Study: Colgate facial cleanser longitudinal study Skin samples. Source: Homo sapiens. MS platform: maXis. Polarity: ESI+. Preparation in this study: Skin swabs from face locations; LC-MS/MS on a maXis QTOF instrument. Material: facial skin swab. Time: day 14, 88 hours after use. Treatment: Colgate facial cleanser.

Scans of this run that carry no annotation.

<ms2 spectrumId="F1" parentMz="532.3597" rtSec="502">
<mzs>129.0889 183.1136 195.1009 208.1059 232.1633 237.2188 279.8147 283.1750 293.1730 318.1740 325.1420 326.1659 333.1289 339.2832 347.1407 481.2470 495.2476 513.4694 515.3947 530.3762 530.4111 532.3617</mzs>
<intensities>20 18 22 26 16 21 20 19 18 18 27 20 19 24 17 18 16 22 21 26 27 100</intensities>
</ms2>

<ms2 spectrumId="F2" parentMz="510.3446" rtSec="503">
<mzs>111.0791 117.0932 123.0428 136.0492 161.1343 177.1115 183.1125 226.2271 235.1300 247.2413 254.2507 262.2490 327.2214 353.2157 389.2252 419.2242 429.4021 467.3734 493.3902 495.6979 499.3485 510.3416</mzs>
<intensities>16 20 13 23 18 45 13 23 14 35 14 22 18 40 15 17 25 19 19 22 23 100</intensities>
</ms2>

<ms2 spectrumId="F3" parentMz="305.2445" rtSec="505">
<mzs>301.8824 303.1405 305.2422</mzs>
<intensities>6 9 100</intensities>
</ms2>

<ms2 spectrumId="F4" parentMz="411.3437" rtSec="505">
<mzs>83.0491 149.1396 177.1259 180.0686 193.0229 222.0837 223.1116 226.2209 239.1034 281.1316 286.2764 298.3098 349.1623 350.1519 362.3439 379.3516 394.3983 405.6800 409.1793 409.2267 409.3311 411.3457</mzs>
<intensities>1 2 1 1 2 3 2 1 2 1 1 2 1 2 2 2 1 1 2 3 5 100</intensities>
</ms2>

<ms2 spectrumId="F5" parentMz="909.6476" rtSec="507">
<mzs>117.0901 198.0873 200.0135 204.0849 231.1617 235.1027 235.1308 247.1637 263.1757 280.1419 292.1621 327.2327 346.1824 461.3223 465.3576 466.3660 469.2871 470.3036 583.3599 864.6154 907.7343 909.6498</mzs>
<intensities>3 4 3 3 3 4 4 3 3 3 3 3 4 3 5 3 18 4 4 3 3 100</intensities>
</ms2>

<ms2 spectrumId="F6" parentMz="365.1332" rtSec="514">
<mzs>125.1289 151.0932 178.1097 182.0475 219.8681 225.0680 235.1977 237.1125 240.2881 252.0926 280.0678 307.1890 307.3018 309.2679 319.1493 347.3108 349.3476 363.1697 363.2489 365.1315</mzs>
<intensities>8 10 10 9 8 5 6 12 3 21 16 9 5 9 5 9 8 6 11 100</intensities>
</ms2>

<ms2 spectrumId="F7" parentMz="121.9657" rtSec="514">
<mzs>103.9548 121.9654</mzs>
<intensities>11 100</intensities>
</ms2>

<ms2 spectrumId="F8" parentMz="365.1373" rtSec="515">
<mzs>231.0898 234.2269 236.0074 251.0798 283.1501 299.0515 309.2946 326.3275 342.7642 363.1728 363.3016 365.1377</mzs>
<intensities>11 8 3 8 8 7 5 5 5 5 9 100</intensities>
</ms2>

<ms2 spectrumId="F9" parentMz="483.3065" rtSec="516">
<mzs>193.1243 197.1128 212.0960 237.1831 239.1511 249.1045 279.1090 293.2167 295.2513 355.2881 382.3557 395.1688 405.3277 413.2690 441.2789 464.3990 465.4358 468.3894 480.5396 481.2730 481.3676 483.3073</mzs>
<intensities>5 3 10 5 6 7 3 4 6 4 4 5 2 5 2 2 2 4 4 4 23 100</intensities>
</ms2>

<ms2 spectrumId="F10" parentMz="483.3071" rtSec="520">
<mzs>125.0922 132.1038 158.1116 165.0476 202.0966 207.1004 235.1228 253.1083 275.1558 276.1089 295.1503 320.1744 327.2860 341.3199 387.3892 463.4180 465.4342 480.5207 481.3191 481.3550 481.4902 483.3049</mzs>
<intensities>9 11 7 7 10 8 9 6 10 6 8 12 6 8 10 7 10 6 7 6 10 100</intensities>
</ms2>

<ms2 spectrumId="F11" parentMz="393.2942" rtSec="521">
<mzs>85.0988 110.1014 127.0766 155.0082 171.1228 191.0727 225.0536 242.2816 265.1423 280.1686 281.1682 304.2224 307.0503 333.2002 352.1942 356.3336 391.2036 391.2381 391.2819 391.3308 393.2942</mzs>
<intensities>6 6 7 7 7 6 3 3 4 6 4 6 4 2 4 6 11 8 12 4 100</intensities>
</ms2>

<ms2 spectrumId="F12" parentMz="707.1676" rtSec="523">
<mzs>269.0014 281.0453 284.1587 285.0092 287.0013 298.0785 299.0630 301.0617 334.1882 337.0951 356.0730 357.0734 358.0844 361.0276 372.1081 373.0979 431.0945 448.1199 467.9712 705.4499 705.5149 707.1655</mzs>
<intensities>9 8 7 10 6 9 12 10 6 7 6 7 7 6 8 13 8 6 6 8 9 100</intensities>
</ms2>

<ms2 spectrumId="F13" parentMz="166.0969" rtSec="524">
<mzs>150.0640 166.0973</mzs>
<intensities>20 100</intensities>
</ms2>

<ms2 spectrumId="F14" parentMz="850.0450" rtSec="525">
<mzs>178.1141 185.0432 207.0639 234.9644 245.9393 247.9525 248.9147 319.9346 348.9707 359.9477 401.1790 451.9453 543.9427 563.9713 655.9683 656.0217 675.9757 808.0014 809.0002 810.0090 847.5952 850.0541</mzs>
<intensities>5 3 4 3 3 3 4 6 4 6 4 5 4 6 5 4 14 100 17 4 4 26</intensities>
</ms2>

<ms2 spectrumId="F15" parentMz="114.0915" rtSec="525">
<mzs>114.0918</mzs>
<intensities>100</intensities>
</ms2>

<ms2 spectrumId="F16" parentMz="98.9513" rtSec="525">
<mzs>80.9355 98.9519</mzs>
<intensities>39 100</intensities>
</ms2>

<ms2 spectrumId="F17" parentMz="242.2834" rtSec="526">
<mzs>188.1160 225.1489 242.2805</mzs>
<intensities>6 8 100</intensities>
</ms2>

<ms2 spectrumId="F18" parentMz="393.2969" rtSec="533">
<mzs>109.0979 137.0551 149.0255 156.0809 185.1426 189.0534 207.0980 210.0828 218.1261 228.1632 277.1827 279.1539 279.1971 313.1771 331.2232 347.3169 375.2485 391.1759 391.2205 391.3201 393.2973</mzs>
<intensities>12 7 13 9 12 7 6 10 7 8 6 5 6 6 3 6 5 7 5 41 100</intensities>
</ms2>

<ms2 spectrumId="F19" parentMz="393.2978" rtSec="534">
<mzs>149.0266 211.1472 225.0410 257.1052 281.1746 286.2208 290.2398 325.1516 350.3394 359.1422 391.1740 391.2463 391.3156 391.3786 393.2963</mzs>
<intensities>5 10 15 8 9 8 9 13 6 6 9 13 4 10 100</intensities>
</ms2>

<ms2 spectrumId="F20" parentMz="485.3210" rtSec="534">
<mzs>93.0715 111.0456 155.1093 271.1133 287.1729 324.3579 324.8658 339.1629 377.2064 465.2094 465.4608 483.2523</mzs>
<intensities>42 43 60 28 7 13 9 9 22 24 26 100</intensities>
</ms2>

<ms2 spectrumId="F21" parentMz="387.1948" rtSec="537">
<mzs>123.0382 130.0575 173.1310 225.0324 233.2232 257.1310 266.8996 285.2472 299.0645 309.1631 311.1441 329.1072 341.1946 349.2282 385.1798 385.2583 385.2853 387.1988</mzs>
<intensities>13 16 16 13 16 13 3 11 14 10 11 6 30 5 18 32 31 100</intensities>
</ms2>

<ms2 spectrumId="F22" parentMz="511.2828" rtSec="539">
<mzs>111.0785 133.0853 142.9381 160.9493 163.1432 191.1692 206.9701 236.2397 261.1486 302.0414 381.8041 411.3354 454.2112 475.3755 491.4532 494.0501 508.3125 509.5000</mzs>
<intensities>16 15 100 18 16 18 18 16 16 9 13 11 12 11 12 8 11 9</intensities>
</ms2>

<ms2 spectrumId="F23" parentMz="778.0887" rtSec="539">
<mzs>117.0922 157.1266 159.1361 173.1151 175.1270 217.1406 233.1753 246.9265 263.9466 284.2674 311.2061 349.2686 355.9502 449.9530 469.9821 541.9741 561.9785 579.9943 693.9913 694.9935 715.5485 736.0339</mzs>
<intensities>30 7 7 13 7 7 17 8 8 8 7 7 7 7 7 7 17 12 100 23 7 21</intensities>
</ms2>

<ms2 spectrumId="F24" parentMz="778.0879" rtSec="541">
<mzs>97.0649 115.0687 139.1489 175.1314 233.1276 233.1773 256.9671 269.2406 291.2158 296.1933 309.2301 317.9417 328.9633 429.9546 449.9594 561.9788 693.9963 695.0085 736.0342 736.0808 738.0524 778.0876</mzs>
<intensities>8 8 8 11 9 19 8 9 18 11 9 13 9 8 13 13 100 28 12 9 9 36</intensities>
</ms2>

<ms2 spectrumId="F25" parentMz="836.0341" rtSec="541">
<mzs>99.0793 133.0829 173.1531 175.1330 276.9836 289.2002 291.2162 327.9806 337.9539 339.9403 345.1660 359.9426 395.3161 407.3016 427.3034 451.3244 563.9692 695.9942 790.9689 795.5493 808.0022 836.0399</mzs>
<intensities>26 24 30 44 24 18 20 21 23 17 24 22 17 17 19 18 25 17 17 21 75 100</intensities>
</ms2>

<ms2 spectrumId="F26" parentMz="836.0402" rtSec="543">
<mzs>91.0499 99.0826 101.0978 115.1119 135.0637 175.1322 199.2145 200.1171 216.9538 233.1758 259.9548 262.0429 283.2621 313.2102 328.9731 348.2847 433.9710 472.9637 649.5410 807.9921 808.9991 836.0282</mzs>
<intensities>16 16 17 19 18 16 15 16 15 26 17 17 55 16 14 15 14 17 15 49 25 100</intensities>
</ms2>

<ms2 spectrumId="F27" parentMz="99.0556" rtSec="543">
<mzs>80.9398 99.0542</mzs>
<intensities>20 100</intensities>
</ms2>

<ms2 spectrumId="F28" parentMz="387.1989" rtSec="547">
<mzs>101.0534 137.1354 151.1069 151.1474 185.2046 209.1221 223.0567 291.0504 297.0844 299.0621 309.2115 339.3463 341.1878 385.2285 385.2596 387.1961</mzs>
<intensities>11 16 11 13 16 19 22 9 18 20 13 7 28 10 16 100</intensities>
</ms2>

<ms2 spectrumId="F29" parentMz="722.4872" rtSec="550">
<mzs>117.0909 141.1625 173.1154 204.1593 233.1755 327.0754 370.1566 383.1417 384.1505 439.2047 440.2035 465.3315 495.2663 496.2643 551.3266 552.3333 607.3841 608.3875 651.3864 663.4464 664.4567 719.5951</mzs>
<intensities>10 6 8 8 10 23 6 18 10 40 17 7 45 27 50 17 45 23 7 100 41 6</intensities>
</ms2>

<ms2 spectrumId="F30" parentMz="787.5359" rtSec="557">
<mzs>108.0686 115.0748 117.0916 123.0880 124.0856 125.0797 141.1265 175.1348 191.1279 214.1490 291.2213 310.2507 384.1435 425.3140 439.2033 440.2031 495.2653 535.3306 563.3671 663.4548 664.4600 679.4739</mzs>
<intensities>14 11 12 16 100 28 11 19 18 12 23 11 19 12 15 14 29 10 15 61 23 15</intensities>
</ms2>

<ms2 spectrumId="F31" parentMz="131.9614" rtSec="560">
<mzs>86.0973 115.9635 121.9664 122.9323</mzs>
<intensities>19 3 100 5</intensities>
</ms2>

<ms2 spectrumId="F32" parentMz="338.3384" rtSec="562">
<mzs>87.0587 97.0986 99.0795 124.0843 165.1263 205.1397 249.2542 279.2375 293.2931 303.2382 305.3309 321.3067 334.9713 336.2505 336.7143</mzs>
<intensities>93 97 69 71 77 45 89 88 52 71 100 47 51 23 35</intensities>
</ms2>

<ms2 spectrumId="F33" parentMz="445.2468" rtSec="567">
<mzs>183.2187 191.0005 191.0215 209.1180 223.0580 245.1204 265.1874 267.1986 295.0733 301.1730 306.0480 385.3344 399.2310 429.0742 430.0979 438.8941 443.3409 445.2405</mzs>
<intensities>29 16 8 21 19 20 18 13 13 13 12 13 18 18 9 4 25 100</intensities>
</ms2>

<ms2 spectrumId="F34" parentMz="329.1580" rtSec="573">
<mzs>185.1120 263.8918 282.8920 292.1949 293.2045 327.1331 329.1573</mzs>
<intensities>7 15 11 12 7 15 100</intensities>
</ms2>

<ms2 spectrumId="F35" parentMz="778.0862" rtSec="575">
<mzs>89.0568 115.0713 215.9676 233.1777 282.2484 297.9374 309.2765 349.2657 350.9565 357.9370 386.9855 449.9548 560.3897 561.9658 569.4343 693.9883 694.9901 696.0011 736.0157 736.0491 737.0279 778.0828</mzs>
<intensities>8 9 7 15 7 7 28 8 8 10 8 17 7 22 9 100 17 8 14 9 7 34</intensities>
</ms2>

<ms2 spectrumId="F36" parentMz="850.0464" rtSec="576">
<mzs>133.0847 173.9904 175.9839 203.1253 233.1693 246.9125 248.9162 299.9259 307.2531 319.9562 359.9523 411.9362 431.9496 432.9234 451.9456 543.9568 564.9550 675.9829 807.9989 809.0059 810.0015 850.0503</mzs>
<intensities>4 4 4 6 7 5 5 6 4 3 3 4 4 4 4 8 4 16 100 26 7 28</intensities>
</ms2>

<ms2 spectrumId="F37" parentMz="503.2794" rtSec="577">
<mzs>111.0733 127.1442 195.0822 250.2494 251.0597 271.1220 335.2571 359.0211 400.2316 426.4298 458.2826 482.4369 487.2675 501.3158 501.3875 501.5569 503.2804</mzs>
<intensities>19 22 22 6 19 10 18 19 19 7 10 11 6 15 18 8 100</intensities>
</ms2>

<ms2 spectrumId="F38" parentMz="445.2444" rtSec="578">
<mzs>95.0846 127.1135 167.0510 171.1423 203.1706 359.0002 359.0341 411.3144 429.1067 431.0879 443.1693 443.3374 443.6560 445.2385</mzs>
<intensities>25 16 25 31 37 13 15 23 39 19 15 12 9 100</intensities>
</ms2>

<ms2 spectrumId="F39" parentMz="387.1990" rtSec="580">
<mzs>127.1062 147.0608 174.9881 183.0567 267.0763 283.1541 295.1805 339.3439 341.1839 371.0692 385.1445 385.1801 385.2836 385.3516 387.1975</mzs>
<intensities>21 21 33 7 14 14 8 14 8 9 8 16 14 11 100</intensities>
</ms2>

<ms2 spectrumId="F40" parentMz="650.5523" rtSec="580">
<mzs>102.0578 107.0838 121.0982 137.0929 177.1098 197.1171 292.3057 318.2459 321.9822 334.2851 370.1526 372.3615 377.2589 402.3246 402.3512 415.0445 434.3956 465.3609 647.4344 648.3951 648.4479 650.5499</mzs>
<intensities>12 10 8 10 9 8 10 8 10 14 10 9 9 14 7 9 9 10 43 7 8 100</intensities>
</ms2>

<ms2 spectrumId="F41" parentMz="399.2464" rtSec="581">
<mzs>101.0938 114.0576 185.0660 199.0816 224.1309 253.2092 269.2738 296.2901 296.3196 299.1521 303.1445 305.1435 311.1772 338.3350 341.2751 361.3163 365.3298 399.2418</mzs>
<intensities>24 22 22 25 29 11 5 18 21 48 8 28 26 6 8 30 12 100</intensities>
</ms2>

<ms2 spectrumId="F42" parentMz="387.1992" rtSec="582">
<mzs>125.0978 169.0873 171.0998 185.1180 203.1379 209.1125 223.1304 255.1222 259.1349 286.8764 297.0790 309.1742 364.9705 371.1079 385.1895 385.2172 385.2556 385.2859 387.1978</mzs>
<intensities>18 19 15 18 13 20 11 29 14 4 14 17 16 9 23 19 24 42 100</intensities>
</ms2>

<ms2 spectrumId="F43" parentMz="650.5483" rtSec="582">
<mzs>135.1128 140.0787 147.1029 163.1446 175.1422 207.1215 257.2295 263.1880 281.1350 285.2549 297.2740 334.2716 381.3366 402.3368 403.3347 426.2913 458.3626 531.3886 630.5771 647.4188 648.4455 650.5500</mzs>
<intensities>10 14 10 9 8 12 9 10 13 13 9 38 9 31 14 6 8 7 10 8 16 100</intensities>
</ms2>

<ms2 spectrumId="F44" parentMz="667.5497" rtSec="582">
<mzs>109.1012 113.0922 132.0995 196.1498 269.2486 284.2725 310.2727 321.2747 323.2967 342.1003 384.1325 429.1093 446.1084 496.2754 570.4947 608.4092 624.0263 647.5650 664.4453 664.5833 665.6275 667.5501</mzs>
<intensities>4 3 2 5 3 2 2 3 4 4 2 2 2 5 4 3 3 3 3 3 3 100</intensities>
</ms2>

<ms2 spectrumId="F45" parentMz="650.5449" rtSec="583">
<mzs>104.0703 121.0999 126.1370 139.1118 161.1275 182.1033 196.1261 221.0761 221.1394 237.1775 251.1498 255.2348 261.2403 310.3065 334.2713 335.2772 337.1010 365.1255 402.3398 432.3486 629.5933 648.4519</mzs>
<intensities>26 68 50 43 24 44 27 26 28 37 30 38 31 28 88 52 43 25 100 31 26 25</intensities>
</ms2>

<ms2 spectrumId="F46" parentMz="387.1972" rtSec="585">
<mzs>197.1144 247.2045 265.1453 304.7848 312.1546 341.1676 352.2339 372.3063 376.8141 385.1924 385.2318 385.2646 387.1965</mzs>
<intensities>16 15 10 7 18 10 12 9 10 11 8 10 100</intensities>
</ms2>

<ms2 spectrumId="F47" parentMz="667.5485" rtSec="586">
<mzs>97.1048 99.0820 195.1242 227.2003 239.0780 241.2074 277.1847 284.2614 301.0478 309.2590 310.2831 320.2625 341.1440 355.0627 367.1851 370.2953 408.4298 429.0852 527.3574 535.2736 590.4302 667.5483</mzs>
<intensities>9 11 7 5 3 5 7 4 5 6 3 6 5 11 6 4 7 4 4 3 4 100</intensities>
</ms2>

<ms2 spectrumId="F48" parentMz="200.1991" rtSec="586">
<mzs>200.1999</mzs>
<intensities>100</intensities>
</ms2>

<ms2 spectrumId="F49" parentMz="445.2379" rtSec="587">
<mzs>82.0406 95.0853 97.0629 157.0810 182.9810 231.1396 245.1326 249.1528 279.1948 314.1394 329.1677 341.2040 343.7588 347.1864 348.9136 359.0337 360.0113 443.2830 443.3456 445.2421</mzs>
<intensities>10 25 11 23 16 3 16 14 14 4 11 10 11 10 6 8 10 13 17 100</intensities>
</ms2>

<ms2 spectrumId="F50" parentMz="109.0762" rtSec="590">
<mzs>98.9485 109.0770</mzs>
<intensities>5 100</intensities>
</ms2>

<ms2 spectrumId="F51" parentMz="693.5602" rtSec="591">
<mzs>127.1496 230.1294 237.2324 281.2356 283.2547 411.3043 447.9618 475.2710 497.2773 523.3270 626.0851 648.4421 658.5643 679.4591 690.4653 691.4512 691.5280 691.5788 693.5577</mzs>
<intensities>6 7 4 4 5 5 4 4 2 4 3 2 4 2 8 4 2 8 100</intensities>
</ms2>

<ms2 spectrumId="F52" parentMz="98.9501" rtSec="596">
<mzs>80.9421 98.9503</mzs>
<intensities>42 100</intensities>
</ms2>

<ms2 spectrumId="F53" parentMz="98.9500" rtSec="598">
<mzs>81.9405 87.0029 88.0064 90.9463 97.0050 98.9527</mzs>
<intensities>29 100 42 62 66 31</intensities>
</ms2>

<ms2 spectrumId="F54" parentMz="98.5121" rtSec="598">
<mzs>77.9993 86.0067 87.0056 88.0028 89.9487 90.9536 96.0089 97.0081</mzs>
<intensities>15 13 100 19 8 8 11 14</intensities>
</ms2>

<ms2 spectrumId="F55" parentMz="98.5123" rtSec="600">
<mzs>77.9984 79.0142 87.0041 88.0050 89.9676 90.9479 96.0095 97.0102</mzs>
<intensities>27 13 100 17 14 26 42 38</intensities>
</ms2>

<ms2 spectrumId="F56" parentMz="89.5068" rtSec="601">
<mzs>77.9988 81.9286 82.9994 86.0069 87.0047 88.0014</mzs>
<intensities>6 3 3 3 100 4</intensities>
</ms2>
